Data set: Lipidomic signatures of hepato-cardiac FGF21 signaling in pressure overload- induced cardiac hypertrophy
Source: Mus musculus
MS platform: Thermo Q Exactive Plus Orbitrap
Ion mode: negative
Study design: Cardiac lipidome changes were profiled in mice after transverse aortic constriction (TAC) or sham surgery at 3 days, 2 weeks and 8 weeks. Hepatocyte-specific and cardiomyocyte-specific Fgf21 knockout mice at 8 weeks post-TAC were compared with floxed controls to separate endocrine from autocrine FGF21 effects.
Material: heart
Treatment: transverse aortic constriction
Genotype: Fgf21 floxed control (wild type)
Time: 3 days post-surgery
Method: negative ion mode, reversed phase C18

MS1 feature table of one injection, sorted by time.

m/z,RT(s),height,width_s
557.0256,807,8.3e4,11
784.5878,807,7.9e4,13
523.0405,807,6.7e4,27
824.6324,809,1.0e5,4
559.0216,809,8.9e4,44
459.3275,809,7.3e4,33
653.0447,809,7.1e4,32
269.0021,809,6.9e4,7
313.2390,809,6.6e4,10
863.6873,810,2.2e5,4
259.0012,810,2.0e5,254
700.6111,810,1.3e5,3
479.0341,810,1.1e5,48
358.9958,810,9.7e4,9
903.5908,810,8.2e4,4
481.0302,810,7.6e4,26
303.0276,810,6.8e4,8
383.0157,810,1.2e5,49
449.0238,810,1.0e5,63
204.9887,810,9.3e4,69
281.0058,810,7.3e4,41
403.0217,810,7.1e4,49
241.0104,811,1.7e5,250
223.0194,811,1.1e5,31
744.4595,811,1.0e5,3
551.0337,811,8.9e4,87
286.9964,811,8.9e4,8
212.9973,811,8.8e4,5
195.0066,811,7.6e4,22
571.0413,811,7.0e4,14
918.6240,811,6.9e4,8
509.0245,811,6.9e4,59
183.0065,811,6.5e4,23
623.0345,811,6.5e4,30
880.5176,812,8.9e4,3
239.0145,812,7.7e4,8
217.0088,812,7.5e4,36
697.0492,812,7.5e4,10
340.8603,812,7.4e4,30
477.0182,812,6.4e4,6
854.5029,812,1.4e5,3
399.0103,812,8.1e4,16
321.0184,812,8.0e4,80
870.6597,812,7.0e4,20
883.6927,813,2.6e5,5
903.5064,813,1.8e5,3
833.6127,813,1.2e5,20
433.0121,813,1.1e5,28
929.5223,813,7.1e4,3
1009.5695,813,7.0e4,6
902.5071,813,6.6e4,3
816.5933,814,2.5e5,4
401.0061,814,8.8e4,62
679.0591,814,7.3e4,35
888.6623,814,1.2e5,7
871.6273,814,7.7e4,20
245.0040,815,9.7e4,8
702.5722,815,9.4e4,3
816.5502,815,7.8e4,3
743.6088,815,3.2e5,3
832.6098,815,1.9e5,15
1007.6080,815,1.7e5,6
323.0140,815,1.5e5,96
875.6698,815,1.1e5,5
451.0029,815,7.3e4,300
236.9954,815,7.2e4,16
1213.7673,815,6.7e4,7
936.6720,816,1.9e5,6
1005.6075,816,1.6e5,6
427.0215,816,7.6e4,97
693.0384,816,7.1e4,16
592.5697,817,2.5e5,3
845.6121,817,2.2e5,8
750.5571,817,1.7e5,3
152.9957,817,1.1e5,9
176.9972,817,9.6e4,230
238.9946,817,9.4e4,35
174.9978,817,8.0e4,67
255.0262,817,7.9e4,29
467.0142,817,7.8e4,81
367.0041,817,7.3e4,39
295.0015,817,6.6e4,25
435.0277,817,6.5e4,11
645.0199,817,6.4e4,5
910.6563,818,2.1e5,4
692.4935,818,2.0e5,3
894.6246,818,1.4e5,5
255.0062,818,8.9e4,33
353.0049,818,7.8e4,67
581.0247,818,6.5e4,32
622.5789,819,1.4e5,3
830.6093,819,1.4e5,4
230.9884,819,1.0e5,80
515.0519,819,7.2e4,50
228.9919,819,7.2e4,24
844.6447,820,3.2e5,5
258.9009,820,2.8e5,9
201.8582,820,1.8e5,10
670.6008,820,1.7e5,7
265.0108,820,1.1e5,6
